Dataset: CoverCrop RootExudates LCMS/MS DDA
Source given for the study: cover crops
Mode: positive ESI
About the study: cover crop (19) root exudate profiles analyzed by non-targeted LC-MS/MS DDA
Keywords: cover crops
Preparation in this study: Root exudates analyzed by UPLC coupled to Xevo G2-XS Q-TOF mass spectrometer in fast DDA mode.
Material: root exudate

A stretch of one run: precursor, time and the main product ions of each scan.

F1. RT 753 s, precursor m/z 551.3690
mz,intensity
510.383,39
342.322,34
323.207,30
298.349,24
256.200,25
238.181,100
156.108,33
139.104,26
139.097,31
138.092,33

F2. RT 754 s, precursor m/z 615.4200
mz,intensity
598.493,100
571.377,72
552.444,65
531.354,90
531.325,74
478.092,47
419.743,67
285.195,43
209.195,59
101.066,50

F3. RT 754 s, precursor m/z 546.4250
mz,intensity
512.408,67
505.285,72
500.277,77
443.396,69
422.144,100
404.910,77
388.394,67
339.190,77
217.086,92
109.096,69

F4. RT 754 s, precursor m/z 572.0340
mz,intensity
572.029,100
559.319,5
536.474,4
534.394,6
526.801,5
519.273,3
367.341,5
330.165,3
219.103,4
139.076,4

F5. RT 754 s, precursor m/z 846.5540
mz,intensity
846.550,100
829.627,4
829.564,4
762.491,9
761.501,8
733.474,5
673.421,4
604.523,4
603.309,7
311.186,4

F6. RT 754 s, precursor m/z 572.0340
mz,intensity
572.031,100
532.397,10
526.765,9
472.314,7
330.165,8
284.253,8
284.007,6
273.111,7
196.143,12
133.083,6

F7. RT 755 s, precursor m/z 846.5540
mz,intensity
846.557,100
818.627,2
811.503,3
805.500,3
747.531,6
664.366,2
597.478,3
443.188,4
240.246,4
173.159,3

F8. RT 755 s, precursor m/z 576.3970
mz,intensity
576.388,100
559.403,7
511.543,6
235.240,7
222.110,17
219.141,8
206.157,6
163.151,7
135.051,10
119.083,6

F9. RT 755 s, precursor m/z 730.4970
mz,intensity
694.413,37
668.441,33
656.016,44
590.518,75
589.540,100
589.516,63
586.345,28
544.402,39
359.171,48
203.147,28

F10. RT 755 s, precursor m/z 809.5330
mz,intensity
809.542,100
792.494,5
782.588,10
779.884,8
742.431,5
716.928,6
677.458,7
643.343,5
280.205,21
237.076,5

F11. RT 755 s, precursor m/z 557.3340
mz,intensity
522.398,47
519.396,43
516.190,44
437.344,53
275.054,59
210.157,87
210.145,100
182.165,85
140.936,65
101.116,47

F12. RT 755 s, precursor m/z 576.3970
mz,intensity
568.945,53
513.249,40
344.222,34
250.141,100
240.136,46
239.238,38
239.228,61
221.231,64
95.090,53
83.083,47

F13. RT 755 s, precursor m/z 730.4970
mz,intensity
730.497,100
695.552,8
676.096,17
590.524,20
589.530,61
589.499,11
575.497,10
561.257,17
444.971,16
376.132,8

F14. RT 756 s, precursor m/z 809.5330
mz,intensity
809.542,100
654.481,5
539.233,4
536.130,5
505.108,5
493.310,7
336.249,10
258.055,9
235.133,5
162.085,11

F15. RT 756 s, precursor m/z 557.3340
mz,intensity
519.387,73
495.983,52
430.376,55
409.363,69
389.220,55
389.109,60
260.166,59
210.156,64
210.147,100
133.983,60

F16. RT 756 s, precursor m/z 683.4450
mz,intensity
617.464,27
537.440,38
508.422,30
456.349,34
447.286,31
446.442,37
436.307,37
407.307,62
299.152,44
193.136,100

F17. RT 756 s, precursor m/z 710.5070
mz,intensity
692.492,16
568.296,18
536.438,29
469.355,21
454.282,100
436.352,19
312.238,34
238.192,16
238.184,47
224.173,29

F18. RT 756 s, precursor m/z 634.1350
mz,intensity
616.330,74
593.404,72
593.289,100
577.424,95
572.454,93
373.743,77
279.151,60
202.833,79
191.129,63
123.119,60

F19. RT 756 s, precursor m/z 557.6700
mz,intensity
458.364,15
269.194,20
267.233,19
255.173,23
210.149,100
177.118,25
128.067,39
101.104,19
91.052,18
89.056,15

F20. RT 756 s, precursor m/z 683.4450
mz,intensity
668.403,46
554.394,63
495.436,60
426.247,44
346.359,98
336.184,65
306.157,43
261.084,43
152.077,100
128.065,40

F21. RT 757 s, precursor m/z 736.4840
mz,intensity
736.494,100
721.977,1
698.449,2
681.167,3
668.464,3
538.808,1
521.140,2
433.817,1
423.226,2
353.124,1

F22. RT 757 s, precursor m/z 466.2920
mz,intensity
444.249,66
426.292,100
425.298,64
424.270,64
343.303,67
261.104,71
242.290,91
239.165,57
206.084,60
100.118,96

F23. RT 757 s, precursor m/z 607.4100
mz,intensity
607.409,77
568.303,50
563.689,43
553.357,28
323.230,100
297.121,32
280.045,26
184.068,41
161.099,66
100.080,27

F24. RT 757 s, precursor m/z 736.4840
mz,intensity
736.493,100
700.476,1
695.440,2
594.538,3
545.263,1
508.421,1
508.403,1
453.241,1
375.933,1
250.150,2

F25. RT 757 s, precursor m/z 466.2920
mz,intensity
448.290,27
426.292,22
425.285,100
349.673,45
195.148,23
193.122,29
185.083,19
169.113,22
155.084,30
83.088,45

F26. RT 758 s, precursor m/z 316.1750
mz,intensity
273.148,64
272.149,100
233.122,88
232.144,61
204.961,61
137.089,85
130.960,76
130.081,91
81.072,82
81.067,68

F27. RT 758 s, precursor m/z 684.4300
mz,intensity
684.439,100
666.518,9
664.768,8
653.417,8
649.475,11
649.424,9
641.942,16
579.119,7
499.380,8
422.301,8

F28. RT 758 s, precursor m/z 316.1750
mz,intensity
311.378,42
288.181,44
271.213,63
232.112,40
183.116,72
178.958,49
155.118,49
134.109,100
108.091,70
79.055,37

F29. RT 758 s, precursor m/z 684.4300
mz,intensity
684.437,100
673.136,5
600.436,9
502.340,6
474.336,9
473.377,14
407.089,10
344.265,7
313.022,5
224.159,9

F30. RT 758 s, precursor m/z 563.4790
mz,intensity
441.818,100
410.243,41
398.008,28
377.291,42
365.232,46
252.205,46
244.935,28
170.121,60
163.154,43
152.110,39

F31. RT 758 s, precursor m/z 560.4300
mz,intensity
560.438,100
520.389,13
472.291,13
459.289,12
446.069,13
428.361,11
330.117,15
294.106,12
222.142,27
133.091,11

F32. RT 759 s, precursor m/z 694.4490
mz,intensity
694.443,100
659.516,6
653.918,7
639.400,11
636.136,10
521.371,6
518.369,10
231.098,7
226.124,10
148.129,8

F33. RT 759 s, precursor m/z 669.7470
mz,intensity
669.748,100
628.604,45
603.425,17
602.417,20
602.057,15
563.523,21
367.012,29
359.339,17
297.191,14
210.114,19

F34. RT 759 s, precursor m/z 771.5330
mz,intensity
733.471,68
730.457,66
727.554,86
663.419,84
516.448,72
516.385,100
504.997,86
477.274,94
213.115,56
178.148,92

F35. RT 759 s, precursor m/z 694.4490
mz,intensity
650.299,37
611.188,46
597.499,100
558.932,47
535.236,54
405.246,36
253.198,42
210.146,42
172.142,39
170.127,87

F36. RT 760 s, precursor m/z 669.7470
mz,intensity
641.447,100
641.418,92
635.503,37
591.710,38
585.432,40
584.031,42
529.425,75
522.424,48
241.119,67
170.124,46

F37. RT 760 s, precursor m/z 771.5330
mz,intensity
771.522,100
737.222,16
645.413,25
641.445,18
507.340,21
493.481,17
442.068,19
390.152,15
73.027,23
57.075,31

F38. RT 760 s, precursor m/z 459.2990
mz,intensity
418.322,68
401.335,100
399.284,62
358.309,58
352.115,98
340.135,49
265.112,45
253.119,53
217.072,45
140.071,62

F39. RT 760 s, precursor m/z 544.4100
mz,intensity
504.404,60
503.432,70
470.433,100
464.198,60
429.299,74
315.269,47
203.034,49
187.116,79
182.116,53
149.032,94

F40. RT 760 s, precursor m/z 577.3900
mz,intensity
577.387,100
537.391,9
536.368,13
516.390,15
321.279,10
304.229,8
248.241,9
222.112,8
95.091,8
81.071,13

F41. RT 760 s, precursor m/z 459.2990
mz,intensity
442.401,100
419.362,65
418.337,43
418.240,54
373.222,46
360.299,61
306.053,43
243.002,46
196.117,44
125.129,41

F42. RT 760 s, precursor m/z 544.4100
mz,intensity
516.255,40
460.285,83
437.287,68
397.140,46
393.267,100
319.226,46
303.247,52
297.284,68
291.162,48
248.060,60

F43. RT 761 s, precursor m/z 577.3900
mz,intensity
536.374,60
530.380,63
377.978,63
352.261,61
294.262,63
247.246,67
237.231,63
222.109,79
111.051,100
97.100,72

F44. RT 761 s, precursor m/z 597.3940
mz,intensity
560.423,20
552.333,100
551.428,33
529.363,31
490.337,23
383.009,29
351.193,20
282.280,25
198.153,21
177.112,25

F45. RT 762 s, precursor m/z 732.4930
mz,intensity
732.499,100
680.323,1
605.506,2
446.261,2
439.286,1
356.245,1
270.234,1
244.176,1
231.149,1
177.150,1

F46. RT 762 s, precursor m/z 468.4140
mz,intensity
451.409,15
428.305,12
428.244,14
242.282,16
236.172,11
209.175,29
208.178,43
208.170,100
180.172,47
138.129,11

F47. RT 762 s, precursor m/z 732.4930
mz,intensity
732.503,100
693.208,2
664.922,2
578.544,2
577.520,2
570.476,2
485.318,2
264.162,2
186.117,2
133.087,2

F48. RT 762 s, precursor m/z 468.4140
mz,intensity
429.233,15
242.290,55
210.144,11
209.174,22
208.176,58
208.166,100
190.167,11
180.179,99
133.086,14
124.116,11

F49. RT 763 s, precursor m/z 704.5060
mz,intensity
565.491,3
564.505,25
563.505,100
403.232,2
313.279,2
282.284,3

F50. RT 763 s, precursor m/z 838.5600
mz,intensity
838.565,100
756.387,28
754.519,7
749.585,6
581.446,5
464.351,7
431.262,6
254.142,12
244.174,11
89.063,5

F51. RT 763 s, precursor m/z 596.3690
mz,intensity
578.492,28
312.264,29
294.250,51
281.241,35
281.222,33
268.171,29
194.160,100
194.150,28
180.141,45
133.086,40

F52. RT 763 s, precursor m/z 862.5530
mz,intensity
862.551,100
852.209,9
842.005,3
840.548,9
796.155,4
768.299,10
679.223,4
676.450,5
610.503,3
113.101,4

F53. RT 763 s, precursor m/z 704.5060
mz,intensity
704.513,27
664.497,7
564.507,31
563.505,100
533.393,4
313.282,2

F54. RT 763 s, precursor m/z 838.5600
mz,intensity
838.561,100
821.550,12
820.529,6
746.493,7
729.040,10
667.458,8
623.493,8
539.639,11
358.270,8
336.264,6

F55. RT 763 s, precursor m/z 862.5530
mz,intensity
860.595,100
854.268,73
846.039,55
816.487,76
815.940,65
800.471,55
653.503,53
641.513,82
429.298,61
185.980,61

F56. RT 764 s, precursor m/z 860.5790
mz,intensity
819.028,52
799.414,50
761.240,72
703.041,100
604.222,47
587.411,66
556.104,55
341.349,70
210.155,59
117.088,80

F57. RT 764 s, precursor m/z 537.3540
mz,intensity
497.345,26
497.280,74
439.322,28
377.198,61
297.290,100
259.092,26
225.117,82
224.152,25
83.090,40
71.092,71

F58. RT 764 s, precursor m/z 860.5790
mz,intensity
860.575,100
844.786,7
843.643,5
814.489,5
735.616,5
719.487,6
690.104,5
643.131,6
596.346,8
564.469,4

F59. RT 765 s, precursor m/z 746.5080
mz,intensity
733.277,23
718.480,100
664.445,24
606.567,88
605.540,47
547.342,23
459.175,20
371.868,38
353.226,23
185.113,37

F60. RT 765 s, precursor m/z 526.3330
mz,intensity
509.343,100
508.348,76
499.368,53
487.386,59
485.325,56
232.172,53
189.165,62
149.141,82
133.086,62
89.060,51

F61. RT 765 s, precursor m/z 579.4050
mz,intensity
539.330,97
499.022,69
498.350,48
387.254,66
378.094,50
375.163,50
256.227,100
249.028,47
156.102,65
96.088,47

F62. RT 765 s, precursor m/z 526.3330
mz,intensity
526.329,100
509.352,51
485.377,49
466.338,38
319.091,48
248.170,46
186.136,47
133.094,84
133.087,82
118.090,51

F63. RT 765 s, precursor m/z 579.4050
mz,intensity
579.406,100
549.381,15
539.275,8
538.385,8
428.854,8
405.314,20
330.213,9
323.158,7
301.090,10
259.142,12

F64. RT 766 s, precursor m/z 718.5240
mz,intensity
579.538,3
579.520,3
578.525,37
577.518,100
576.506,2
564.510,4
563.518,4

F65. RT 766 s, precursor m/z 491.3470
mz,intensity
464.196,83
450.374,56
379.164,56
365.009,66
351.250,73
257.110,54
196.876,61
171.118,100
155.073,59
126.013,54

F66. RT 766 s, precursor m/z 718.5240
mz,intensity
718.513,6
701.681,2
578.534,12
578.518,20
577.518,100
563.507,3
524.588,2
123.117,2

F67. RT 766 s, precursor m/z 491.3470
mz,intensity
451.362,73
413.342,92
413.320,100
393.306,67
385.273,47
371.302,78
323.270,69
229.108,74
165.062,57
133.104,55

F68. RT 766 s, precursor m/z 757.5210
mz,intensity
667.562,16
603.542,29
569.400,15
531.395,14
429.890,19
405.301,19
229.148,36
184.073,100
179.987,17
117.094,25

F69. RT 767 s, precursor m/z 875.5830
mz,intensity
875.588,100
831.433,3
755.358,4
693.727,3
487.376,5
455.321,4
355.065,5
329.145,5
222.885,3
117.049,3

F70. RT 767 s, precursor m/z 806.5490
mz,intensity
806.549,8
766.015,7
630.161,4
447.922,5
417.275,4
416.278,48
415.274,54
415.260,23
414.269,100
413.268,24

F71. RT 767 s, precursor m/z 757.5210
mz,intensity
757.524,100
749.819,10
739.308,5
642.018,4
566.345,4
449.267,4
251.193,4
184.081,35
184.072,8
89.067,5

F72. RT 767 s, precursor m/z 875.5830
mz,intensity
875.575,100
869.155,4
869.083,5
866.624,4
795.553,3
734.640,5
649.484,9
485.326,3
399.332,3
304.197,4

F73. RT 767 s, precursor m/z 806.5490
mz,intensity
747.499,7
743.031,6
417.279,9
416.291,13
416.278,36
415.273,100
414.269,90
413.267,38
379.230,6
201.175,5

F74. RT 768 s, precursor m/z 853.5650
mz,intensity
853.558,100
790.502,6
744.407,4
597.357,4
597.316,7
463.338,4
463.300,6
327.148,5
321.142,5
298.712,4

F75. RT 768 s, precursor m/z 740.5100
mz,intensity
740.507,100
700.148,13
698.492,16
697.487,36
694.789,13
653.006,12
600.494,16
599.505,39
164.011,27
120.966,21

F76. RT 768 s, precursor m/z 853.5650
mz,intensity
853.571,100
813.323,3
809.045,3
780.991,3
769.222,3
715.975,4
521.469,3
487.182,3
472.960,3
313.268,2

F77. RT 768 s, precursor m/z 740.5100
mz,intensity
740.509,100
672.373,12
599.503,20
599.469,11
596.447,12
577.523,12
367.334,12
263.241,12
164.024,16
164.014,22

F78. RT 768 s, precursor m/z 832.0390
mz,intensity
548.569,8
503.103,6
413.269,8
356.066,8
355.107,7
355.070,100
281.054,31
221.095,9
221.085,9
133.088,6

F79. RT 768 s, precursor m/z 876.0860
mz,intensity
876.079,100
859.646,5
814.601,4
775.140,5
732.496,4
730.462,4
703.213,6
589.344,5
584.222,4
419.339,5

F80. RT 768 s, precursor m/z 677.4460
mz,intensity
677.447,100
642.395,9
642.338,12
537.495,58
491.371,10
491.340,18
489.351,11
364.189,11
211.169,9
121.102,8

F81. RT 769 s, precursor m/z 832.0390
mz,intensity
832.036,43
503.107,44
433.283,19
430.101,18
357.170,22
356.073,16
355.084,29
355.072,100
281.050,30
221.090,40

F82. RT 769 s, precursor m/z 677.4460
mz,intensity
677.448,100
582.375,4
537.520,12
537.496,8
537.476,5
411.353,6
347.163,4
244.085,5
219.066,7
215.122,6

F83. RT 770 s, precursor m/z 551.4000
mz,intensity
511.354,62
510.360,100
470.422,57
445.912,60
432.359,57
431.072,57
405.389,90
341.810,67
311.301,59
293.170,79

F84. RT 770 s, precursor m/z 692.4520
mz,intensity
669.797,30
664.935,56
664.441,79
664.424,100
642.425,18
619.433,32
574.125,18
552.524,31
551.508,86
280.269,17

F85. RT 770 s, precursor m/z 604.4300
mz,intensity
588.204,61
568.371,48
563.362,36
558.424,48
520.325,39
430.284,36
375.202,41
335.221,100
265.255,52
251.156,44

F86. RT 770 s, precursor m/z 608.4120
mz,intensity
585.513,21
573.441,40
573.361,28
572.464,100
464.300,18
347.279,19
311.084,18
237.107,20
230.881,20
215.132,21

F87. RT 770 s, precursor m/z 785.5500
mz,intensity
654.790,90
619.477,70
529.317,47
485.383,46
466.464,73
406.224,42
351.244,100
329.194,47
184.074,93
161.116,46

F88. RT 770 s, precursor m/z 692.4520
mz,intensity
692.460,100
666.908,3
664.929,2
664.444,14
619.424,5
551.503,7
436.348,4
344.414,2
140.074,3
133.083,2

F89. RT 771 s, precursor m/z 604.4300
mz,intensity
569.512,100
501.351,62
467.359,89
454.934,53
453.295,49
380.086,49
354.246,64
325.381,56
280.189,56
264.153,89

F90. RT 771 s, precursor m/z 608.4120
mz,intensity
572.479,80
572.454,46
568.972,43
494.417,46
399.336,98
278.181,44
248.136,51
238.144,64
188.106,59
177.114,100

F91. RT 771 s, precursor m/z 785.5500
mz,intensity
785.561,100
771.398,2
769.568,3
752.983,2
721.351,2
612.406,3
257.258,2
175.133,5
173.122,3
141.162,2

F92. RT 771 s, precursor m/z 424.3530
mz,intensity
383.347,3
196.147,5
196.134,34
186.152,5
168.144,9
168.135,7
115.037,5
114.055,100
87.050,5
86.060,10

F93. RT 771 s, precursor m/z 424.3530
mz,intensity
424.350,3
327.155,5
295.144,3
196.133,35
168.141,11
115.061,3
115.039,12
115.032,3
114.055,100
86.058,7

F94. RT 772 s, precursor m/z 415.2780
mz,intensity
399.299,100
374.299,74
355.234,67
201.080,49
197.122,50
189.016,57
188.074,39
175.150,43
162.948,49
130.082,67

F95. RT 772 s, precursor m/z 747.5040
mz,intensity
719.469,71
706.486,59
702.469,81
620.389,61
539.533,66
478.305,100
455.258,98
309.127,71
107.085,81
102.066,59

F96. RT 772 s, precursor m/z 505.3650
mz,intensity
448.120,73
445.392,100
401.009,67
388.229,53
349.188,53
303.845,55
219.109,51
201.157,53
165.129,98
152.069,53

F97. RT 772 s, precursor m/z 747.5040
mz,intensity
711.116,79
532.860,85
532.321,87
506.208,77
505.303,100
492.263,77
316.078,79
273.182,77
207.111,97
186.122,72

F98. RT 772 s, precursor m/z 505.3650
mz,intensity
488.387,27
465.326,70
449.243,30
432.371,30
423.217,100
423.206,54
259.181,89
230.046,27
128.072,30
98.983,30

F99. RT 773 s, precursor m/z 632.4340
mz,intensity
632.438,100
591.370,57
573.234,18
564.326,34
507.360,32
298.293,19
251.163,19
228.164,22
111.124,17
103.072,16

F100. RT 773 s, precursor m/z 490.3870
mz,intensity
490.384,100
472.399,38
445.242,56
321.160,71
295.214,67
174.032,44
171.163,34
131.085,36
95.091,49
89.066,97
